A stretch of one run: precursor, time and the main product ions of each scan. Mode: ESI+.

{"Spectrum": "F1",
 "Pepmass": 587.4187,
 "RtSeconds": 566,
 "data": [[115.077, 206], [270.914, 161], [298.234, 161], [383.863, 192], [385.146, 137], [413.269, 127], [459.291, 148], [504.297, 220], [505.808, 168], [508.711, 165], [517.383, 134], [521.761, 165], [532.768, 165], [554.382, 127], [564.892, 179], [566.784, 137], [575.406, 134], [583.834, 141], [584.400, 161], [584.872, 196], [585.382, 172], [587.416, 1000]]}

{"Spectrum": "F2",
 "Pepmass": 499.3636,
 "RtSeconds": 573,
 "data": [[158.967, 563], [171.008, 553], [276.105, 350], [314.046, 408], [321.149, 427], [322.873, 320], [341.232, 456], [369.875, 495], [390.850, 340], [397.167, 350], [399.457, 495], [416.287, 437], [424.192, 330], [437.249, 350], [456.193, 350], [496.294, 408], [496.352, 359], [496.848, 359], [497.283, 340], [497.338, 1000], [497.385, 330], [499.360, 738]]}

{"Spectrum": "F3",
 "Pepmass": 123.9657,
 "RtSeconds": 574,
 "data": [[100.017, 304], [103.935, 319], [105.952, 341], [105.966, 133], [106.063, 44], [107.077, 452], [121.966, 304], [122.096, 1000], [123.966, 215]]}

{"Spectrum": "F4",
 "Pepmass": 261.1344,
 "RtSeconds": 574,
 "data": [[144.906, 688], [158.892, 819], [194.873, 82], [217.137, 328], [221.008, 295], [228.122, 1000], [249.258, 328], [252.854, 377], [253.053, 606]]}

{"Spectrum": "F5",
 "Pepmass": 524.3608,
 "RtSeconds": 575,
 "data": [[117.072, 828], [137.127, 724], [215.167, 655], [222.908, 672], [223.907, 621], [239.216, 672], [240.911, 707], [252.883, 759], [284.054, 569], [292.901, 776], [322.859, 672], [391.146, 1000], [392.867, 638], [417.819, 569], [428.830, 621], [444.801, 672], [445.325, 638], [446.799, 776], [457.814, 621], [513.735, 776], [522.359, 724], [522.627, 776]]}

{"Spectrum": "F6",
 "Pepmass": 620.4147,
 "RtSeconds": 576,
 "data": [[221.065, 217], [226.953, 174], [340.307, 278], [350.896, 165], [407.877, 170], [418.189, 151], [456.819, 160], [472.181, 165], [504.852, 160], [525.614, 231], [526.275, 217], [530.903, 208], [536.605, 306], [539.793, 217], [542.236, 264], [560.760, 160], [585.518, 179], [600.757, 283], [617.460, 255], [617.925, 217], [618.449, 288], [620.412, 1000]]}

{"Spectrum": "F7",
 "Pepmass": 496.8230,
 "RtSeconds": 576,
 "data": [[173.119, 374], [178.132, 458], [204.189, 430], [226.953, 1000], [268.136, 336], [302.959, 327], [342.876, 290], [360.869, 514], [362.946, 383], [366.147, 374], [369.202, 505], [376.839, 299], [389.876, 327], [399.176, 374], [402.847, 523], [412.893, 308], [430.838, 308], [432.388, 439], [433.261, 523], [450.870, 383], [458.125, 729], [495.286, 374]]}

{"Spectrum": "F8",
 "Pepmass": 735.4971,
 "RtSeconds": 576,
 "data": [[158.960, 649], [198.968, 772], [237.095, 667], [381.284, 667], [424.824, 684], [455.863, 526], [460.789, 895], [475.419, 772], [519.662, 842], [566.852, 631], [606.709, 509], [614.800, 754], [620.658, 631], [626.782, 491], [652.760, 649], [661.754, 509], [675.237, 491], [684.989, 614], [687.119, 579], [715.731, 649], [732.478, 895], [733.361, 1000]]}

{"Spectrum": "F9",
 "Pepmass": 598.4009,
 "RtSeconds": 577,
 "data": [[232.930, 242], [245.944, 364], [276.911, 295], [283.266, 356], [299.262, 182], [372.165, 265], [392.854, 295], [437.805, 235], [468.785, 311], [470.807, 386], [502.806, 197], [518.799, 159], [524.742, 364], [529.793, 273], [549.218, 326], [553.796, 235], [556.823, 311], [571.648, 220], [595.374, 394], [595.585, 288], [596.600, 326], [598.399, 1000]]}

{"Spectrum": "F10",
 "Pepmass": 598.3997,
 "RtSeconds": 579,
 "data": [[284.872, 106], [293.183, 98], [311.286, 101], [312.325, 77], [341.368, 72], [427.953, 98], [446.816, 88], [488.835, 88], [501.430, 103], [518.805, 96], [532.774, 77], [533.803, 74], [536.785, 77], [552.814, 77], [553.796, 109], [557.590, 88], [560.741, 69], [588.400, 135], [595.389, 130], [595.892, 167], [596.606, 80], [598.395, 1000]]}

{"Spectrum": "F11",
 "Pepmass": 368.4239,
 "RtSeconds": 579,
 "data": [[232.860, 317], [264.986, 327], [266.292, 394], [268.905, 260], [269.956, 346], [283.826, 48], [301.217, 346], [302.205, 346], [319.864, 404], [324.885, 433], [325.872, 289], [336.261, 548], [341.240, 414], [346.966, 336], [349.036, 317], [359.246, 279], [364.858, 442], [366.905, 346], [368.421, 1000]]}

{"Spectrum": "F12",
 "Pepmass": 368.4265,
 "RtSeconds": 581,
 "data": [[236.932, 159], [265.028, 258], [284.868, 273], [301.881, 432], [302.879, 182], [305.164, 250], [310.086, 258], [310.230, 280], [322.337, 235], [322.858, 371], [323.728, 364], [324.318, 303], [324.970, 402], [327.888, 280], [329.244, 220], [332.913, 515], [339.907, 311], [345.773, 235], [354.657, 402], [359.291, 402], [365.131, 242], [368.423, 1000]]}

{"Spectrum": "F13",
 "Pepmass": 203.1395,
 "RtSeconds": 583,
 "data": [[96.936, 371], [101.949, 113], [111.890, 52], [118.969, 402], [142.935, 546], [143.990, 320], [144.911, 258], [145.985, 567], [149.056, 299], [175.100, 299], [178.958, 567], [181.037, 485], [183.963, 320], [184.030, 443], [185.123, 505], [194.129, 536], [201.086, 1000], [203.139, 619]]}

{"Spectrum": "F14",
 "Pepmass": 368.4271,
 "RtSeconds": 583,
 "data": [[216.753, 148], [234.898, 183], [239.132, 162], [255.075, 175], [265.825, 122], [292.264, 157], [293.152, 179], [302.878, 166], [302.903, 118], [304.854, 166], [309.211, 166], [324.074, 144], [332.844, 135], [341.242, 253], [341.911, 96], [348.218, 183], [353.194, 153], [363.836, 157], [366.131, 140], [366.198, 227], [366.284, 153], [368.424, 1000]]}

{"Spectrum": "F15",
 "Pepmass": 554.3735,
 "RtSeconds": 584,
 "data": [[117.094, 128], [214.908, 125], [281.115, 119], [324.843, 114], [340.822, 111], [367.978, 151], [418.881, 105], [458.117, 97], [458.667, 111], [459.826, 114], [462.821, 108], [490.782, 99], [514.950, 116], [530.895, 108], [534.250, 168], [537.598, 111], [538.516, 94], [540.003, 102], [543.442, 116], [551.626, 330], [552.638, 136], [554.372, 1000]]}

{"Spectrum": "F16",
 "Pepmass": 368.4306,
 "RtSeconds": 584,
 "data": [[141.080, 336], [301.010, 366], [302.880, 206], [311.188, 206], [321.115, 153], [324.323, 84], [331.298, 221], [359.243, 313], [366.175, 198], [366.861, 351], [368.426, 1000]]}

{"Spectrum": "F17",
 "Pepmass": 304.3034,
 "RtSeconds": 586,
 "data": [[107.970, 387], [118.973, 393], [195.093, 287], [212.236, 280], [230.925, 220], [237.129, 320], [264.902, 227], [268.130, 293], [276.155, 73], [280.858, 200], [281.926, 233], [286.917, 213], [292.268, 153], [294.223, 167], [302.212, 200], [304.303, 1000]]}

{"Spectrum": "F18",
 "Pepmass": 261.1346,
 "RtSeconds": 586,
 "data": [[129.991, 299], [155.139, 242], [177.880, 178], [199.926, 236], [205.119, 178], [217.138, 299], [221.920, 344], [226.148, 229], [229.088, 115], [241.189, 280], [259.146, 229], [259.258, 255], [261.132, 1000]]}

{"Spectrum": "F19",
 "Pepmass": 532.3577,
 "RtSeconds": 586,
 "data": [[173.093, 461], [188.966, 417], [189.133, 615], [232.139, 637], [282.918, 571], [345.341, 308], [372.881, 406], [385.260, 527], [388.782, 494], [410.803, 406], [412.829, 374], [418.213, 297], [420.180, 472], [450.190, 406], [463.903, 363], [465.103, 561], [468.873, 494], [489.839, 341], [529.154, 352], [529.305, 472], [529.406, 330], [532.364, 1000]]}

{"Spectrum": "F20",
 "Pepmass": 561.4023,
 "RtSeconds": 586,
 "data": [[190.092, 242], [192.896, 261], [254.150, 320], [288.928, 255], [290.889, 209], [308.912, 255], [323.875, 268], [332.145, 216], [404.807, 346], [406.906, 288], [409.997, 386], [444.911, 281], [450.798, 314], [462.319, 222], [494.335, 471], [497.794, 229], [497.847, 268], [500.327, 281], [500.776, 229], [517.126, 261], [544.508, 268], [559.386, 1000]]}

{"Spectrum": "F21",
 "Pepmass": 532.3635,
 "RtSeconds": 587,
 "data": [[181.083, 98], [222.056, 163], [229.157, 120], [271.927, 111], [365.166, 175], [382.189, 154], [396.929, 148], [447.291, 120], [447.846, 105], [450.823, 138], [464.155, 117], [465.218, 117], [489.833, 166], [503.092, 132], [515.252, 98], [520.750, 135], [521.354, 163], [529.366, 240], [529.871, 108], [530.361, 132], [530.393, 108], [532.359, 1000]]}

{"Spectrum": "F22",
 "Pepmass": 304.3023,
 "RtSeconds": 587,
 "data": [[236.920, 156], [246.893, 145], [249.183, 295], [255.886, 231], [263.909, 150], [265.054, 87], [265.329, 121], [267.946, 202], [272.925, 301], [274.837, 179], [276.872, 214], [277.992, 156], [294.963, 156], [304.302, 1000]]}

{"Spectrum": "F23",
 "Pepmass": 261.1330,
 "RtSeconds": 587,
 "data": [[175.116, 447], [182.010, 366], [183.106, 41], [208.135, 423], [212.917, 317], [218.146, 98], [226.149, 374], [233.070, 358], [256.944, 268], [259.148, 268], [261.132, 1000]]}

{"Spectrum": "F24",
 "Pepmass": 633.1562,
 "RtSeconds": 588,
 "data": [[253.206, 345], [322.866, 364], [362.932, 418], [367.893, 391], [379.237, 336], [433.183, 382], [462.182, 336], [521.795, 536], [522.827, 400], [525.796, 382], [539.835, 436], [550.362, 418], [551.973, 391], [552.118, 373], [566.346, 400], [595.077, 464], [598.399, 1000], [600.280, 509], [629.449, 354], [631.435, 591], [631.542, 345], [633.154, 945]]}

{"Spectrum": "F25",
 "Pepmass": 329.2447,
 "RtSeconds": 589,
 "data": [[196.841, 430], [199.137, 248], [201.176, 355], [205.094, 372], [227.040, 256], [235.991, 488], [236.147, 372], [243.238, 58], [247.125, 438], [269.924, 488], [281.171, 512], [281.879, 438], [286.206, 306], [295.203, 306], [296.095, 488], [299.927, 463], [304.297, 289], [305.293, 256], [306.326, 207], [327.162, 306], [329.241, 1000]]}

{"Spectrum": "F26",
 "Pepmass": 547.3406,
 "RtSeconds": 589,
 "data": [[105.106, 959], [170.009, 735], [287.126, 694], [340.839, 775], [369.111, 653], [381.145, 510], [389.814, 653], [441.338, 816], [443.196, 816], [458.832, 633], [478.160, 571], [483.223, 551], [488.857, 673], [500.856, 755], [510.409, 531], [511.353, 918], [521.223, 633], [523.473, 1000], [545.355, 877], [545.371, 694], [545.386, 898], [547.341, 612]]}

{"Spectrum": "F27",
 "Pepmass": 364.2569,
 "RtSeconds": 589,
 "data": [[104.919, 512], [135.009, 646], [158.967, 622], [210.149, 598], [221.198, 537], [226.968, 549], [271.803, 549], [285.280, 927], [303.337, 549], [313.268, 537], [313.765, 561], [322.270, 878], [322.709, 524], [322.881, 524], [323.223, 756], [331.774, 549], [341.239, 963], [358.354, 585], [359.242, 1000], [360.274, 780], [362.144, 598], [362.240, 610]]}

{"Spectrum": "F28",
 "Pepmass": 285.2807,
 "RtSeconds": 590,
 "data": [[125.098, 313], [132.108, 260], [156.139, 221], [192.954, 412], [197.956, 260], [207.221, 206], [214.112, 69], [215.205, 366], [222.104, 405], [234.880, 206], [240.923, 229], [243.133, 145], [243.946, 260], [247.225, 290], [249.274, 237], [252.908, 321], [258.116, 458], [259.934, 267], [278.695, 183], [283.226, 321], [283.264, 443], [285.277, 1000]]}

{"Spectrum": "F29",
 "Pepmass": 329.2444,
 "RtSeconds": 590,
 "data": [[124.896, 105], [140.848, 297], [174.157, 151], [205.148, 233], [224.911, 215], [252.914, 238], [259.158, 157], [267.267, 250], [268.270, 262], [270.067, 314], [279.077, 250], [280.938, 215], [285.277, 157], [286.283, 465], [303.284, 273], [304.286, 157], [305.922, 238], [309.100, 314], [329.243, 1000]]}

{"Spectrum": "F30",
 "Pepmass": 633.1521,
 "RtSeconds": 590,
 "data": [[149.131, 272], [226.952, 201], [293.132, 223], [314.914, 239], [322.865, 239], [329.243, 370], [360.246, 223], [420.837, 212], [454.903, 201], [462.481, 223], [491.155, 179], [522.822, 196], [534.778, 185], [538.787, 201], [545.390, 185], [556.093, 179], [557.768, 212], [609.515, 179], [625.896, 223], [630.428, 185], [631.428, 554], [633.147, 1000]]}

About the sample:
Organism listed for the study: Montastraea annularis
Acquired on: maXis
Sample: method: maXis
Study: M annularis microbial community isolates
Accession: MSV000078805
